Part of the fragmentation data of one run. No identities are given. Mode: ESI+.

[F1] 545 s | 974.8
703.5(0.08)
699.0(0.09)
670.2(0.09)
601.2(0.10)
498.9(0.20)
430.9(0.39)
362.9(0.36)
329.2(0.10)
227.0(1.00)
159.0(0.24)

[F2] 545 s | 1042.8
702.9(0.19)
566.9(0.26)
498.9(0.21)
471.4(0.15)
466.3(0.14)
465.2(0.16)
430.9(0.45)
362.9(0.46)
226.9(1.00)
159.0(0.17)

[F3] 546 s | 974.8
906.9(0.07)
566.9(0.08)
498.9(0.21)
465.2(0.07)
430.9(0.32)
362.9(0.30)
294.9(0.09)
228.0(0.14)
227.0(1.00)
159.0(0.18)

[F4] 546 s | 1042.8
634.9(0.14)
634.9(0.14)
566.9(0.36)
498.9(0.15)
495.1(0.13)
465.2(0.14)
430.9(0.47)
362.9(0.55)
227.0(1.00)
159.0(0.31)

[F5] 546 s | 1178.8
1140.3(0.15)
777.1(0.17)
566.9(0.24)
430.9(0.28)
362.9(0.26)
330.3(0.15)
294.9(0.18)
227.0(1.00)
159.0(0.43)
89.0(0.14)

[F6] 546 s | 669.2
669.6(0.33)
669.5(0.30)
564.3(0.30)
329.2(0.70)
246.9(0.30)
230.9(0.60)
226.9(1.00)
159.0(0.95)
141.0(0.36)
101.7(0.32)

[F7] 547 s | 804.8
621.3(0.27)
601.4(0.26)
507.2(0.26)
492.4(0.27)
362.9(0.28)
329.2(0.41)
311.0(0.27)
226.9(1.00)
159.0(0.95)
52.2(0.27)

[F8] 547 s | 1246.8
702.9(0.25)
634.9(0.30)
566.9(0.37)
498.9(0.37)
476.2(0.25)
430.9(0.66)
362.9(0.92)
259.0(0.23)
227.0(1.00)
57.0(0.24)

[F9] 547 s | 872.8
702.9(0.41)
502.9(0.30)
498.9(0.33)
465.2(0.31)
405.2(0.30)
395.2(0.30)
362.9(0.45)
329.2(0.31)
227.0(1.00)
159.0(0.76)

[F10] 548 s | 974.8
531.4(0.13)
498.9(0.13)
498.9(0.16)
431.9(0.09)
430.9(0.49)
362.9(0.36)
242.1(0.09)
228.0(0.09)
227.0(1.00)
159.0(0.17)

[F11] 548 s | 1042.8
983.9(0.10)
566.9(0.10)
498.9(0.16)
431.0(0.10)
430.9(0.56)
363.0(0.09)
362.9(0.33)
294.9(0.21)
227.0(1.00)
159.0(0.47)

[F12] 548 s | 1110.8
634.9(0.34)
566.9(0.22)
498.9(0.24)
445.2(0.25)
434.9(0.24)
430.9(0.95)
362.9(0.75)
242.9(0.40)
227.0(1.00)
159.0(0.52)

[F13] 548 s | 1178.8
702.9(0.27)
634.9(0.23)
566.9(0.26)
498.9(0.20)
430.9(0.39)
366.9(0.20)
362.9(0.35)
294.9(0.18)
226.9(1.00)
159.0(0.24)

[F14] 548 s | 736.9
659.7(0.23)
465.2(0.32)
396.9(0.28)
362.9(0.54)
329.2(0.47)
226.9(1.00)
202.3(0.26)
159.0(0.69)
148.6(0.26)
60.8(0.24)

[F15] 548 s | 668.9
666.5(0.22)
609.4(0.22)
416.6(0.25)
329.2(0.27)
294.9(0.31)
227.0(1.00)
219.1(0.22)
159.0(1.00)
111.0(0.28)
91.0(0.22)

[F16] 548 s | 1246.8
702.9(0.27)
634.9(0.39)
566.9(0.38)
537.8(0.23)
430.9(0.57)
362.9(0.46)
294.9(0.30)
242.9(0.34)
227.0(1.00)
159.0(0.40)

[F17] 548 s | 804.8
801.6(0.59)
566.9(0.38)
543.5(0.38)
465.2(0.60)
434.9(0.45)
397.2(0.43)
362.9(0.77)
329.2(0.84)
227.0(1.00)
159.0(0.55)

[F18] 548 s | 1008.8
838.8(0.26)
766.5(0.23)
687.1(0.26)
556.8(0.27)
363.9(0.41)
226.9(1.00)
224.1(0.22)
159.0(0.59)
138.0(0.22)
91.0(0.22)

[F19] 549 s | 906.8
841.5(0.07)
566.9(0.07)
430.9(0.14)
366.9(0.07)
363.9(0.08)
362.9(0.36)
329.2(0.10)
294.9(0.06)
227.0(1.00)
159.0(0.31)

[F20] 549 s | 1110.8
702.9(0.15)
634.9(0.13)
624.5(0.18)
566.9(0.13)
498.9(0.18)
430.9(0.52)
362.9(0.46)
301.6(0.15)
227.0(1.00)
159.0(0.21)

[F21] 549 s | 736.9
728.5(0.12)
712.1(0.11)
433.3(0.11)
430.9(0.23)
362.9(0.17)
250.9(0.12)
227.0(1.00)
162.9(0.12)
159.0(0.27)
135.0(0.11)

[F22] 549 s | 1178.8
702.9(0.28)
702.8(0.26)
566.9(0.31)
498.9(0.28)
430.9(1.00)
371.2(0.22)
362.9(0.60)
276.1(0.20)
227.0(0.90)
159.0(0.65)

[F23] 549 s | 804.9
802.6(0.17)
469.3(0.15)
366.9(0.15)
362.9(0.35)
329.2(0.28)
294.9(0.18)
228.0(0.21)
226.9(1.00)
159.0(0.87)
52.3(0.15)

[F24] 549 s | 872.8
733.3(0.24)
465.2(0.36)
430.9(0.37)
362.9(0.39)
287.0(0.29)
277.3(0.23)
227.0(0.25)
227.0(1.00)
159.0(0.65)
59.8(0.27)

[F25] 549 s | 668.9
665.4(0.22)
635.4(0.20)
620.8(0.29)
583.6(0.20)
362.9(0.50)
240.3(0.20)
227.0(1.00)
223.8(0.22)
159.0(0.62)
153.1(0.21)

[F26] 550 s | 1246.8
702.7(0.22)
565.4(0.24)
430.9(1.00)
390.5(0.20)
362.9(0.57)
294.9(0.29)
259.5(0.22)
226.9(0.93)
211.8(0.25)
159.0(0.27)

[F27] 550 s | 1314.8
1087.0(0.29)
770.8(0.32)
743.8(0.28)
728.9(0.31)
702.9(0.49)
498.9(1.00)
430.9(0.56)
377.0(0.33)
362.9(0.49)
226.9(0.95)

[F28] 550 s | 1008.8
755.8(0.28)
498.9(0.24)
492.8(0.24)
466.2(0.22)
378.9(0.22)
362.9(0.58)
278.9(0.25)
228.0(0.32)
227.0(1.00)
159.0(0.55)

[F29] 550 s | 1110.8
770.9(0.09)
702.9(0.09)
498.9(0.16)
430.9(0.16)
364.9(0.10)
362.9(0.40)
307.7(0.07)
294.9(0.18)
226.9(1.00)
159.0(0.29)

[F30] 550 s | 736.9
725.9(0.23)
566.9(0.22)
362.9(0.22)
329.3(0.35)
324.8(0.21)
266.9(0.23)
235.1(0.23)
230.9(0.26)
226.9(1.00)
159.0(0.40)

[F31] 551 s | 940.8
623.0(0.25)
498.9(0.34)
430.9(0.22)
398.3(0.23)
282.9(0.22)
226.9(1.00)
159.0(0.42)
91.0(0.30)
82.0(0.25)
64.6(0.23)

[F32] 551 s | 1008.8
900.5(0.32)
634.9(0.39)
465.2(0.45)
430.9(0.48)
420.9(0.32)
329.2(0.35)
226.9(1.00)
216.2(0.38)
133.0(0.32)
118.2(0.29)

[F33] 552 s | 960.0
448.3(0.28)
299.9(0.50)
289.4(0.28)
275.2(0.29)
263.1(0.31)
232.8(0.36)
227.0(1.00)
212.0(0.34)
174.9(0.33)
159.0(0.38)

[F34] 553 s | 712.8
704.1(0.34)
649.5(0.34)
570.9(0.38)
376.9(0.38)
371.3(0.53)
370.8(0.37)
306.9(0.35)
227.0(1.00)
195.0(0.37)
159.0(0.57)

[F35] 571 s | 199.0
195.0(0.52)
177.0(0.73)
175.0(0.90)
175.0(1.00)
168.9(0.48)
159.0(0.70)
139.0(0.92)
135.9(0.64)
120.9(0.55)
114.9(0.61)

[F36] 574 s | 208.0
194.9(0.45)
185.5(0.39)
178.9(0.49)
177.0(0.67)
168.9(0.57)
162.0(0.45)
157.0(0.45)
139.0(0.43)
134.9(0.76)
121.0(1.00)

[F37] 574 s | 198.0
175.0(0.43)
157.0(0.56)
151.0(0.28)
147.0(0.21)
140.0(0.21)
139.0(0.31)
121.0(1.00)
117.9(0.24)
115.5(0.27)
100.5(0.26)

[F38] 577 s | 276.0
235.9(0.28)
235.0(0.97)
216.9(1.00)
213.9(0.33)
207.4(0.26)
198.9(0.63)
183.9(0.46)
168.9(0.35)
165.9(0.28)
165.9(0.41)

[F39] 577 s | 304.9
290.9(0.37)
263.9(0.38)
263.9(1.00)
261.9(0.48)
254.9(0.38)
245.9(0.71)
237.9(0.76)
227.9(0.59)
220.4(0.35)
209.9(0.55)

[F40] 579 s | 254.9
234.9(0.62)
219.4(0.35)
216.9(0.77)
208.9(0.37)
198.9(1.00)
183.9(0.35)
165.9(0.45)
139.0(0.35)
138.7(0.48)
101.0(0.35)

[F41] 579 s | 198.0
177.0(0.52)
175.6(0.36)
175.0(1.00)
165.0(0.33)
157.0(0.63)
141.0(0.54)
139.0(0.49)
138.2(0.35)
121.0(0.48)
48.0(0.31)

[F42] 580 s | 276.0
234.9(1.00)
216.9(0.34)
201.9(0.30)
198.9(0.66)
193.9(0.24)
183.9(0.28)
177.9(0.33)
168.9(0.28)
165.9(0.27)
161.3(0.24)

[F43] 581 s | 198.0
177.0(0.69)
176.9(0.31)
175.0(0.42)
157.0(1.00)
141.0(0.48)
139.0(0.93)
138.8(0.33)
121.0(0.37)
117.0(0.44)
98.7(0.32)

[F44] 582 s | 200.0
166.2(0.30)
159.0(1.00)
158.0(0.32)
157.0(0.40)
141.0(0.71)
139.0(0.46)
122.4(0.30)
122.0(0.37)
121.0(0.48)
113.0(0.35)

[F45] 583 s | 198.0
177.0(0.40)
175.0(0.73)
159.0(0.45)
158.0(0.38)
157.0(0.57)
141.0(0.61)
139.0(1.00)
128.9(0.49)
121.0(0.69)
107.0(0.47)

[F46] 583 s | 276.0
236.9(0.38)
234.9(1.00)
216.9(0.36)
208.9(0.29)
198.9(0.30)
184.1(0.27)
178.9(0.51)
168.9(0.40)
165.9(0.49)
160.9(0.34)

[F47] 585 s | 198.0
176.0(0.46)
175.0(0.57)
169.9(0.35)
159.0(0.42)
157.0(0.53)
141.0(0.50)
139.0(0.82)
122.9(1.00)
121.0(0.53)
74.7(0.34)

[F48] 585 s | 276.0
238.4(0.23)
236.0(0.28)
235.0(1.00)
216.9(0.24)
201.9(0.24)
200.9(0.26)
198.9(0.45)
180.9(0.19)
177.9(0.26)
168.9(0.29)

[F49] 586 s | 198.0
175.0(0.39)
159.0(0.58)
157.0(0.36)
141.0(0.62)
139.0(0.77)
138.9(1.00)
122.9(0.41)
120.9(0.27)
120.8(0.22)
55.2(0.19)

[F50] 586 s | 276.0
235.9(0.28)
235.0(1.00)
216.9(0.26)
213.9(0.39)
198.9(0.31)
185.0(0.17)
177.9(0.17)
168.9(0.24)
167.9(0.24)
160.9(0.19)

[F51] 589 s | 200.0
182.9(0.32)
177.0(0.48)
176.0(0.43)
175.0(0.73)
159.0(0.52)
158.0(0.65)
157.0(0.55)
139.0(0.72)
122.9(1.00)
121.0(0.79)

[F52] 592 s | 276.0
254.0(0.22)
235.9(0.23)
235.0(1.00)
216.9(0.59)
214.9(0.18)
208.9(0.19)
198.9(0.67)
195.9(0.25)
165.9(0.26)
132.9(0.28)

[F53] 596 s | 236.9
235.0(0.43)
216.9(0.45)
208.9(0.60)
169.4(0.36)
167.9(1.00)
157.0(0.45)
132.9(0.39)
122.0(0.39)
116.4(0.41)
93.3(0.45)

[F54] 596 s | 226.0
185.0(0.43)
178.4(0.43)
176.0(0.45)
175.0(0.97)
168.9(0.68)
167.0(0.45)
158.0(0.61)
157.0(1.00)
121.0(0.94)
105.0(0.41)

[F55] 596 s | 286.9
254.9(0.58)
244.9(0.76)
239.9(0.53)
235.0(1.00)
220.1(0.55)
218.9(0.63)
206.9(0.49)
167.6(0.54)
164.3(0.61)
128.9(0.47)

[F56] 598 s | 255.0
236.9(0.45)
234.9(0.60)
217.9(0.31)
216.9(0.56)
198.9(1.00)
194.9(0.30)
193.9(0.30)
181.9(0.42)
149.9(0.33)
129.9(0.30)

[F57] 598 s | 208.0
187.0(0.57)
162.0(0.67)
157.0(0.81)
156.4(0.74)
153.0(0.57)
141.0(0.76)
139.0(0.53)
134.0(0.53)
124.1(0.56)
123.0(1.00)

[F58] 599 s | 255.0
236.9(0.43)
234.9(1.00)
221.9(0.48)
216.9(0.64)
216.9(0.51)
200.9(0.43)
199.9(0.60)
198.9(0.84)
183.9(0.56)
168.9(0.35)

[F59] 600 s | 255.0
253.0(0.32)
239.0(0.28)
237.0(0.32)
235.0(0.77)
216.9(0.37)
208.9(0.39)
200.9(0.28)
198.9(1.00)
185.9(0.31)
183.9(0.29)

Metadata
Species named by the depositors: Actinomyces
Instrument: maXis
Dataset: ICBG Stuffs Upload
Keywords: proteomics
MassIVE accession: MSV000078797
